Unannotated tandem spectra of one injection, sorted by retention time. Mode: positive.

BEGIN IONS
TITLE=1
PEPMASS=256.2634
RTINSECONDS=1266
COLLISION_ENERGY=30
120.788 7
256.263 100
END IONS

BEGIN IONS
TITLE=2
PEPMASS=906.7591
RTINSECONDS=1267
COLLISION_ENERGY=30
95.086 33
244.949 28
295.969 27
369.872 30
485.029 31
503.495 28
604.542 61
605.541 99
606.547 100
906.753 52
END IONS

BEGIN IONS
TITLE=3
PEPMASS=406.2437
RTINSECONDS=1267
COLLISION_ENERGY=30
50.986 22
76.036 22
88.112 100
126.829 24
305.295 22
END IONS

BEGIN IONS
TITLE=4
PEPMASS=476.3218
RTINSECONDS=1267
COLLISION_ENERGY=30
62.955 23
88.112 100
102.128 55
124.151 23
END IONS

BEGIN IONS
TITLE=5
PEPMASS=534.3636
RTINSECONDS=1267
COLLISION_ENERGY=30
61.982 32
88.112 100
102.128 73
121.102 33
216.097 30
281.736 34
END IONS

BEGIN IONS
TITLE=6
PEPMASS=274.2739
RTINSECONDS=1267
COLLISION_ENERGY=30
81.075 14
239.128 16
268.902 14
274.275 100
END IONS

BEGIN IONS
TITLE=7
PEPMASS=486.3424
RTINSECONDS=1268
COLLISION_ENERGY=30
52.626 24
65.165 25
84.258 23
88.112 100
102.127 35
397.496 29
399.593 28
END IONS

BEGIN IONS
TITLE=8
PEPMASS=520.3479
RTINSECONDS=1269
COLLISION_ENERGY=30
55.926 32
66.078 33
88.112 91
102.128 100
END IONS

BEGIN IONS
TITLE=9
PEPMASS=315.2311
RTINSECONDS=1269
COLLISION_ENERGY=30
74.267 30
88.112 100
114.284 27
116.287 29
147.908 31
END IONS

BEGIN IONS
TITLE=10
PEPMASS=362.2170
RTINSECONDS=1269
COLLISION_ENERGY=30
88.112 100
120.434 53
159.565 52
267.646 48
END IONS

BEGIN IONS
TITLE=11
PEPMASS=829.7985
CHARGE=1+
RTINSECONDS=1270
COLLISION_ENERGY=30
139.600 14
422.482 16
523.469 36
570.548 100
END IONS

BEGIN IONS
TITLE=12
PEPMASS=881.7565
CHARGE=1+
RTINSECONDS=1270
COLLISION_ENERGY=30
97.974 5
121.100 4
266.275 3
577.523 5
591.528 4
613.521 4
881.755 100
END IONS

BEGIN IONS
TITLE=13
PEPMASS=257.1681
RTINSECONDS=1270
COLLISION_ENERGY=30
62.976 8
162.859 8
163.878 8
175.090 12
179.075 9
228.242 9
257.168 100
END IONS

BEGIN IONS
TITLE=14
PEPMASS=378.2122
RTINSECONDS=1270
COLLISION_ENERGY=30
88.111 92
110.255 94
170.882 100
184.568 96
END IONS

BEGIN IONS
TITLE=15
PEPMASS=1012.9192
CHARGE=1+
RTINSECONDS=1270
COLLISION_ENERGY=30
139.274 85
213.734 89
255.866 84
342.167 83
512.770 100
END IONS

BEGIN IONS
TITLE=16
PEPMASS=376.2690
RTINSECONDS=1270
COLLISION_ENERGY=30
66.531 30
88.112 100
102.128 33
END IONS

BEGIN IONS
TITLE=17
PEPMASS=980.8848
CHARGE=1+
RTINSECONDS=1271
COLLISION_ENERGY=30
102.315 83
241.192 100
250.080 82
358.057 89
435.570 96
END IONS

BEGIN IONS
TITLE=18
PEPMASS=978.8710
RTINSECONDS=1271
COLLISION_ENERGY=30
123.275 71
143.930 54
153.930 50
659.598 100
END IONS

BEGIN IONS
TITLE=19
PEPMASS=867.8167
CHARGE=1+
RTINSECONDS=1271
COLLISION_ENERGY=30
95.086 87
97.101 63
109.101 75
567.531 100
568.529 63
578.516 90
579.526 78
580.531 65
593.546 80
607.563 89
END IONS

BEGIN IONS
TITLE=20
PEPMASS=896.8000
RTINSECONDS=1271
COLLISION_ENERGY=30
101.229 87
190.402 100
END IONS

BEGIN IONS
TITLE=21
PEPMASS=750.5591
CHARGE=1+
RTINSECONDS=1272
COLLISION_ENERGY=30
88.112 100
94.086 3
204.158 2
283.263 9
330.188 3
438.727 3
494.496 6
504.305 2
641.909 2
727.063 3
END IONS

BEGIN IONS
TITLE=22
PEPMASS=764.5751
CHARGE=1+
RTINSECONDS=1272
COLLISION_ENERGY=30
102.128 100
447.318 2
END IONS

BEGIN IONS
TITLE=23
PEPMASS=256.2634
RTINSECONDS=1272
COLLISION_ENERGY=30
175.089 9
194.009 15
256.264 100
END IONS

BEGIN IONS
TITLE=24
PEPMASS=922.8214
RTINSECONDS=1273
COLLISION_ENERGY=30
97.101 38
102.128 100
130.831 29
193.226 30
196.097 28
199.067 31
291.362 30
424.794 25
765.990 31
837.654 28
END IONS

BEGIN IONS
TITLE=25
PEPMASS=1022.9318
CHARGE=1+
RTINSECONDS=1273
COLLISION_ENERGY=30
162.836 91
176.130 98
500.568 100
825.171 85
855.036 84
END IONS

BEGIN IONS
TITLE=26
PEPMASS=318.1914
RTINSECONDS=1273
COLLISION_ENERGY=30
51.514 78
75.230 78
89.632 100
146.118 86
190.599 87
198.852 93
233.894 90
END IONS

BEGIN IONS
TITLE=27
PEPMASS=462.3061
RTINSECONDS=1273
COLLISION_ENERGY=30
61.930 27
82.730 25
88.112 100
102.127 67
167.765 23
200.549 24
END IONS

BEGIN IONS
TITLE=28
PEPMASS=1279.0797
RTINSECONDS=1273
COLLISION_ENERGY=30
296.033 100
545.039 92
951.593 79
END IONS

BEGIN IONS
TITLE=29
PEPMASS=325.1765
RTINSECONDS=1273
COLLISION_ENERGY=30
80.742 34
88.112 100
229.955 37
END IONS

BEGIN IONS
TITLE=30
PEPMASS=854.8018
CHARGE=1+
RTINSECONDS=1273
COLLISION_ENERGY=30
103.251 82
147.998 80
149.288 89
160.549 86
693.190 100
END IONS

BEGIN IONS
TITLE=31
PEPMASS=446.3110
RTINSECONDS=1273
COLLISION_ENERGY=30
88.112 100
94.101 34
102.128 65
114.978 26
330.266 29
END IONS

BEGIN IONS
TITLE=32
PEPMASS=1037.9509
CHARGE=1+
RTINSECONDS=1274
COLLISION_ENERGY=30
130.908 100
211.585 79
813.096 99
END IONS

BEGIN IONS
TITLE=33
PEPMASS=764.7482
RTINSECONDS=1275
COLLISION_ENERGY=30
102.128 100
103.131 4
594.955 2
595.156 2
END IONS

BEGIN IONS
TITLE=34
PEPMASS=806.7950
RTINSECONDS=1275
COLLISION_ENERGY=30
131.420 85
375.085 84
519.078 100
END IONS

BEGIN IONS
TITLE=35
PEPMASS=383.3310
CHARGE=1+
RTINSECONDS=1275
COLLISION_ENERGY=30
88.112 31
128.902 23
259.633 19
383.332 100
END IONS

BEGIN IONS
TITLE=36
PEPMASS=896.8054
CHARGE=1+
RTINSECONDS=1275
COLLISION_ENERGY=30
95.086 84
159.117 83
578.559 81
611.501 100
612.509 94
679.206 80
718.671 73
782.952 75
END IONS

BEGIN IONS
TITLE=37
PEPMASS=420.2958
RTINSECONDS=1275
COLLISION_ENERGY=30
57.898 47
86.988 52
88.112 100
93.050 51
END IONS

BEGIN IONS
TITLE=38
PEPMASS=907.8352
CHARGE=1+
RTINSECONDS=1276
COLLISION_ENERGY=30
95.085 56
100.864 61
109.101 42
589.516 94
590.522 44
603.534 66
611.498 100
617.553 54
625.515 59
639.531 90
END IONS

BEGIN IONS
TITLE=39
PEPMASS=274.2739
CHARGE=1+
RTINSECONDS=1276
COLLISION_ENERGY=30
61.004 16
108.080 11
111.925 13
121.982 12
274.274 100
END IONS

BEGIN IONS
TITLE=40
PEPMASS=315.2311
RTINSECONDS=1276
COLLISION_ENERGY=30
54.041 20
60.540 16
60.659 17
63.548 16
73.442 16
88.112 100
101.004 18
108.761 19
153.386 18
281.582 16
END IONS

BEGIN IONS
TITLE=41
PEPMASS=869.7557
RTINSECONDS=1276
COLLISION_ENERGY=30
140.229 7
869.759 100
END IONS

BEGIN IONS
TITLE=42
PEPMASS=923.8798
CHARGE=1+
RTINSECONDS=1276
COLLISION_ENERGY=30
102.128 100
302.009 34
454.929 28
627.536 26
END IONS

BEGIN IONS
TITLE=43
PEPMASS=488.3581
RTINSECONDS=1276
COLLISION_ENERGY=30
54.134 27
55.636 27
88.112 100
89.593 26
100.380 31
102.128 56
117.299 26
118.763 26
153.120 24
END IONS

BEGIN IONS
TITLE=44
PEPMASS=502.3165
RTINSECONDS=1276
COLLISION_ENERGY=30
59.485 11
64.815 10
71.374 10
86.476 12
88.112 100
91.367 10
102.127 17
115.052 11
131.700 11
END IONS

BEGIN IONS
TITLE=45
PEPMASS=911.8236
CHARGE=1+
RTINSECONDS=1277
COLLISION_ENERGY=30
116.227 86
137.785 91
139.797 95
144.781 96
195.903 91
625.524 100
END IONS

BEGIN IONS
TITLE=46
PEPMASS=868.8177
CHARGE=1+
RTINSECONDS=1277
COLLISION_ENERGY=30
102.991 69
131.823 69
222.135 79
510.346 75
594.555 100
END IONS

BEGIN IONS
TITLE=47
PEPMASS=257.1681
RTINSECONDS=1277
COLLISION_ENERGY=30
126.766 8
131.367 9
135.354 9
257.168 100
END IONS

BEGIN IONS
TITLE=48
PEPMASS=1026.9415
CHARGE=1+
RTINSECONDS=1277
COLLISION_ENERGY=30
111.103 73
645.496 100
END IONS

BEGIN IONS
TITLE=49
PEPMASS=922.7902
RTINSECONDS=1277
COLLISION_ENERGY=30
102.127 10
639.534 5
922.789 100
END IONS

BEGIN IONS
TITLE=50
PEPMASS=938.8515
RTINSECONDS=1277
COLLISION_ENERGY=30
102.128 100
235.923 47
693.804 41
END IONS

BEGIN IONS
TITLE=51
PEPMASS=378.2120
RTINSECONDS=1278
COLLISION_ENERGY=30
60.480 82
80.798 98
88.112 100
131.649 82
159.115 80
202.483 77
211.172 82
END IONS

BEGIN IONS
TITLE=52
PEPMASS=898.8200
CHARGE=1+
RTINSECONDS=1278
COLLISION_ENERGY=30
95.085 57
109.101 42
113.882 36
123.117 44
135.118 33
209.078 39
323.838 31
447.276 39
603.535 100
617.549 62
END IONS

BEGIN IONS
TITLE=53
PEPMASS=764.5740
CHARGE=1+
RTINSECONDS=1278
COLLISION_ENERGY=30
102.128 100
END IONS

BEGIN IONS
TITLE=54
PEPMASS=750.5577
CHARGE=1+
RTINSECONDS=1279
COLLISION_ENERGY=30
88.112 100
90.337 2
175.013 2
END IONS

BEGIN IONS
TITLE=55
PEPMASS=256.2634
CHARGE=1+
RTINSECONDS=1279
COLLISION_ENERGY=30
75.996 6
77.973 6
194.009 14
256.264 100
END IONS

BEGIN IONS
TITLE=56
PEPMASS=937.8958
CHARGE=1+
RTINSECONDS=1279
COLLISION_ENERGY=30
102.128 100
122.930 27
321.797 27
468.306 29
END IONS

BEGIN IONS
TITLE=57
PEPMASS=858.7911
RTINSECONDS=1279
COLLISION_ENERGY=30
215.010 84
538.982 86
625.110 99
674.531 99
729.375 100
END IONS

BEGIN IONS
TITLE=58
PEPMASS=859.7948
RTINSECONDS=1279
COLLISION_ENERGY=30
156.160 78
206.941 70
228.824 66
244.113 67
263.167 67
500.587 92
570.145 87
575.515 100
END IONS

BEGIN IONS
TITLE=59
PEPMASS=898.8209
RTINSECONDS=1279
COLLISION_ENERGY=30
95.085 90
175.073 68
271.326 78
577.548 100
END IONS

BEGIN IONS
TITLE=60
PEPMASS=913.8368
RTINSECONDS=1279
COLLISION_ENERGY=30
99.159 90
133.662 96
173.404 93
415.047 98
426.504 100
END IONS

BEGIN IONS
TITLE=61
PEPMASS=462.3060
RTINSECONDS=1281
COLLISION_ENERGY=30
56.816 39
88.112 100
116.786 47
158.799 41
175.658 49
294.080 41
END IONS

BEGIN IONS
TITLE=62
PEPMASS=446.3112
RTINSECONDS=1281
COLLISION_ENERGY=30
67.432 32
80.650 35
86.705 32
88.112 100
102.127 47
117.603 30
185.019 38
END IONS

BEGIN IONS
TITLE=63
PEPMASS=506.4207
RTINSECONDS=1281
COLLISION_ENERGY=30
88.112 100
102.128 33
135.099 21
246.071 21
END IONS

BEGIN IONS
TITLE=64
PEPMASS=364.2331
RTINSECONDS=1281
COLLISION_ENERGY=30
56.096 60
77.451 60
82.266 69
88.112 100
119.268 68
185.298 61
END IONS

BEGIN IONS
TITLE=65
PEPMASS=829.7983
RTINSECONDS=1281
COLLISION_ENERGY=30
200.226 19
439.865 20
523.474 46
570.545 100
740.817 20
END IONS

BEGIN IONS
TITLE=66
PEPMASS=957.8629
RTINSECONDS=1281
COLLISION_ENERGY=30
109.101 51
278.144 28
631.563 36
632.577 32
633.578 27
643.568 73
644.568 100
658.583 30
659.595 31
919.212 28
END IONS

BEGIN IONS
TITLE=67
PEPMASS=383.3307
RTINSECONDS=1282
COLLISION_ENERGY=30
53.314 12
62.418 11
85.493 10
184.806 12
341.455 12
357.925 10
383.329 100
END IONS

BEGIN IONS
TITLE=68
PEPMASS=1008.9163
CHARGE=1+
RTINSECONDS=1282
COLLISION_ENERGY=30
168.395 87
576.163 100
END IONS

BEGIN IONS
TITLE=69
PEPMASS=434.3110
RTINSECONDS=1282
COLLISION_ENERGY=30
88.112 100
130.918 25
149.023 37
322.855 30
END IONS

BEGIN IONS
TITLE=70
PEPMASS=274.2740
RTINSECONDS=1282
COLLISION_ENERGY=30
71.383 12
75.145 11
85.775 12
91.761 13
102.764 13
157.203 17
182.746 14
274.275 100
END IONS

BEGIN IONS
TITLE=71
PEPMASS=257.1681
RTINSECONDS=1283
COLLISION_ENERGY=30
88.112 10
215.190 8
257.168 100
END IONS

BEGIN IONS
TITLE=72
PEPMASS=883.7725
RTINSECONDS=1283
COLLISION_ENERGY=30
97.101 7
102.114 7
214.924 7
823.285 9
883.776 100
END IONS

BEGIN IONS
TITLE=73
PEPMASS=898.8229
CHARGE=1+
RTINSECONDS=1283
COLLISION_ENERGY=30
95.085 60
97.102 67
109.101 61
111.117 50
121.102 49
243.854 30
601.538 80
603.564 100
615.529 39
END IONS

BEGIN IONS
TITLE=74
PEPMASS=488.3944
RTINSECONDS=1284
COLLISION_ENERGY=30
54.874 32
56.337 31
88.112 100
102.127 54
114.144 34
137.793 30
197.633 32
216.445 33
END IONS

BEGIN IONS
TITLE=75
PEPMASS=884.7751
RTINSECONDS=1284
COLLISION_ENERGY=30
212.148 17
260.080 16
427.049 21
604.404 17
884.772 100
END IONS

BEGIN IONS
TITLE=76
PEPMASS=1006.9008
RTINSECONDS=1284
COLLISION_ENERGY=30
148.943 88
229.030 90
304.131 87
513.420 96
585.225 91
636.261 89
782.066 100
822.151 93
910.221 89
965.689 96
END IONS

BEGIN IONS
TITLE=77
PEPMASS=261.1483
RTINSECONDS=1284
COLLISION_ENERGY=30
57.147 97
60.833 85
79.215 100
114.252 100
226.331 88
END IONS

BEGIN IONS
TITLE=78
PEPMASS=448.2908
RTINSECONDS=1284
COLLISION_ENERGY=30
53.918 30
88.112 100
102.128 46
107.141 28
310.721 26
END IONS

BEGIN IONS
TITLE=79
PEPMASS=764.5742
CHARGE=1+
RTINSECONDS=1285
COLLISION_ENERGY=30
102.128 100
END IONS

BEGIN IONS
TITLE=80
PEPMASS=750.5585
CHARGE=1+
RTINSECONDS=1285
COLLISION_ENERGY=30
88.112 100
89.116 2
119.753 2
168.136 2
END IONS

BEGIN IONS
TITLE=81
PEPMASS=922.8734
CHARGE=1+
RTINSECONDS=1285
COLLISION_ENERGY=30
242.768 87
312.949 84
455.551 100
717.499 90
END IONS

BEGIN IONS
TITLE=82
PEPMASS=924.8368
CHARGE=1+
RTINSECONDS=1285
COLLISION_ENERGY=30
140.826 79
422.178 87
664.900 87
724.127 100
919.684 93
END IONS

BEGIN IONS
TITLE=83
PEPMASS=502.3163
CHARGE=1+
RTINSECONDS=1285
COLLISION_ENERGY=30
88.112 100
102.128 28
190.865 9
199.156 9
END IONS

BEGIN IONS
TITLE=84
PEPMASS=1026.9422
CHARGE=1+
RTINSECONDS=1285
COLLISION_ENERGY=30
147.116 68
149.133 36
369.353 100
370.358 51
END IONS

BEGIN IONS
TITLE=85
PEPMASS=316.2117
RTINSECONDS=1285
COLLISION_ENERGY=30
88.112 100
102.092 73
146.117 53
210.232 56
316.208 62
END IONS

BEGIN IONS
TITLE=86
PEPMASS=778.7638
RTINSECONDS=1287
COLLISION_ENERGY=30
116.143 66
139.128 21
182.822 22
244.177 21
283.263 61
311.296 37
382.910 27
461.791 21
755.575 24
778.758 100
END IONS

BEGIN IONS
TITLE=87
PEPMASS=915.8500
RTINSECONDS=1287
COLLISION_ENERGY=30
109.101 15
603.534 100
617.548 12
631.569 42
END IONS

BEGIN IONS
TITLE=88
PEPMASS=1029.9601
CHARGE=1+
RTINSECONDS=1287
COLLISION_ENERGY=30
462.043 94
551.198 100
END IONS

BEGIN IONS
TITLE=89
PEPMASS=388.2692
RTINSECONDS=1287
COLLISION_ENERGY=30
56.905 35
88.112 100
102.128 47
196.048 35
334.386 39
END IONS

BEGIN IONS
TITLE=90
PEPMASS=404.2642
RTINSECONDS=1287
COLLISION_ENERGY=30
57.426 60
59.774 54
60.994 59
102.128 100
183.850 56
END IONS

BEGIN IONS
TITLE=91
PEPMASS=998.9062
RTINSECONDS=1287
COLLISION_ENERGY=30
118.838 94
120.515 97
129.370 98
258.490 100
END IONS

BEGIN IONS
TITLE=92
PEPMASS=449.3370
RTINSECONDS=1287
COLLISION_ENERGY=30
59.060 100
96.987 97
174.148 93
197.883 86
249.940 99
END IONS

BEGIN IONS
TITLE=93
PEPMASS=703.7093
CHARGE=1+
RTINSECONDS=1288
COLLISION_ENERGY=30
89.060 100
133.086 70
201.793 32
377.119 32
594.500 37
END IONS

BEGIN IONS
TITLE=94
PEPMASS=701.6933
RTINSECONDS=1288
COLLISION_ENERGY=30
89.060 99
133.086 100
146.093 29
177.113 43
180.108 28
583.073 37
END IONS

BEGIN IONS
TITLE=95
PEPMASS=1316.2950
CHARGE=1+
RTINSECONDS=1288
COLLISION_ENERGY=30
147.117 42
161.132 20
179.181 18
203.180 16
232.874 18
369.351 100
370.356 60
401.730 20
476.720 19
935.955 18
END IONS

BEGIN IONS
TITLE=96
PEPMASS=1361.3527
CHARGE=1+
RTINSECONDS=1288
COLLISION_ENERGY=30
332.041 74
342.762 77
409.448 79
1057.803 100
END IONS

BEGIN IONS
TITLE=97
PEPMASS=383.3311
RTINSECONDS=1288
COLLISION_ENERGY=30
101.506 17
138.399 18
157.234 19
182.521 16
264.395 23
383.331 100
END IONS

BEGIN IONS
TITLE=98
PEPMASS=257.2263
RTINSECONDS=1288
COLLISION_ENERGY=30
175.090 54
257.224 100
END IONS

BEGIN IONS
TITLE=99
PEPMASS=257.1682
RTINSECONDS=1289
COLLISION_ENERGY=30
100.922 10
175.092 10
221.983 10
257.168 100
END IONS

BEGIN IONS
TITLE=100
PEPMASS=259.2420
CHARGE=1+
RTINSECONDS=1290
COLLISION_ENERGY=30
52.208 79
56.499 87
102.652 97
118.173 89
213.664 100
END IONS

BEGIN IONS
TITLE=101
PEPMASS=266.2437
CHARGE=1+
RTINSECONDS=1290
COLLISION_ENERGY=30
69.298 6
74.402 7
90.845 6
102.128 100
171.941 6
185.208 5
END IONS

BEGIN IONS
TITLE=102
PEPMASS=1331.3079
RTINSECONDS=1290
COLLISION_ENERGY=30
224.963 46
369.351 100
511.534 61
550.793 77
1113.458 57
END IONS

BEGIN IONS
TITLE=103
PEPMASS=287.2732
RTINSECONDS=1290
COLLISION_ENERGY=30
57.298 24
73.499 22
88.076 36
106.086 100
110.117 27
211.401 24
228.306 30
END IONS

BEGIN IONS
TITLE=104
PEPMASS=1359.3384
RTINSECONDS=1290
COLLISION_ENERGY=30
346.088 78
410.672 88
448.190 80
512.591 86
570.023 85
890.497 79
942.005 84
960.342 83
1209.929 77
1352.920 100
END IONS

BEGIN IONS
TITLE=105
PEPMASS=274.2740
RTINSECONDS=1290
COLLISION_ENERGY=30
73.993 13
243.005 11
274.274 100
END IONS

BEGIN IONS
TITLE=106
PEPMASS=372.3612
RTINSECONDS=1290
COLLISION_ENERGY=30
81.735 36
88.112 100
102.128 62
END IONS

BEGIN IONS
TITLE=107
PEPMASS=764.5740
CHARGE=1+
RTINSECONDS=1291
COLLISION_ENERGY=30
102.127 100
END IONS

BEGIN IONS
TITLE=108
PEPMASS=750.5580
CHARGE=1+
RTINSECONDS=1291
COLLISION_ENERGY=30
88.112 100
END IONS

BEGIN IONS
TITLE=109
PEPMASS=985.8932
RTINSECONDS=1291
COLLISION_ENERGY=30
157.883 100
285.283 91
397.741 98
END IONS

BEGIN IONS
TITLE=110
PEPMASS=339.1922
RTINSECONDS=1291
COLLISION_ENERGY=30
65.976 100
102.128 97
133.828 75
END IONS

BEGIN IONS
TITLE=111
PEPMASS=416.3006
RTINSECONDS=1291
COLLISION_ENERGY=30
77.031 46
88.112 100
102.127 45
120.089 60
139.101 46
179.854 47
END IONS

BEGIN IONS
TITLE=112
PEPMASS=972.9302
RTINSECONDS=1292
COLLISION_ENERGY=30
102.128 91
342.313 38
617.562 49
628.629 47
645.583 48
647.596 50
659.602 100
673.618 74
END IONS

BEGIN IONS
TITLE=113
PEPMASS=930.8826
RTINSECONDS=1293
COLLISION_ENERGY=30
109.101 18
121.103 11
146.018 12
200.146 13
240.304 11
254.843 13
602.066 14
617.551 100
631.570 40
709.675 12
END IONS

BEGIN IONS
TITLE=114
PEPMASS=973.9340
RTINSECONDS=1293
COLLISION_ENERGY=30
102.128 67
233.113 49
292.995 47
618.556 73
660.606 100
674.614 56
END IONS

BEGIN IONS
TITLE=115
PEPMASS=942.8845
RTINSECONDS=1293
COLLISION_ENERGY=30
290.261 100
352.417 98
392.692 86
396.665 70
END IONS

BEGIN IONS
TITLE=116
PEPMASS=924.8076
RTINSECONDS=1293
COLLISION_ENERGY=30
310.366 70
398.541 72
714.557 80
924.815 100
END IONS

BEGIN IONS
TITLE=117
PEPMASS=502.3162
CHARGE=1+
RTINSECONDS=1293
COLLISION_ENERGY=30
72.956 10
88.112 100
102.127 23
121.195 12
122.498 11
125.381 13
164.237 11
END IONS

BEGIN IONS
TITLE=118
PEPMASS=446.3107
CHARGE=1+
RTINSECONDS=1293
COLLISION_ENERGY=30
102.128 100
114.855 62
202.957 70
258.715 65
403.283 81
END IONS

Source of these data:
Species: Caenorhabditis elegans
Mass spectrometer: Thermo Orbitrap ID-X Tribrid
Study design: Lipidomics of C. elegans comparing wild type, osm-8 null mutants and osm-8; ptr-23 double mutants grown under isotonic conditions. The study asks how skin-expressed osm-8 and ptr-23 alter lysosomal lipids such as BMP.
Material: whole worms (day 1 adults)
Genotype: osm-8(dr170) mutant
Time: day 1 adult
Medium: NGM plates with OP50, 51 mM NaCl
Method: positive mode lipidomics, C18
Project: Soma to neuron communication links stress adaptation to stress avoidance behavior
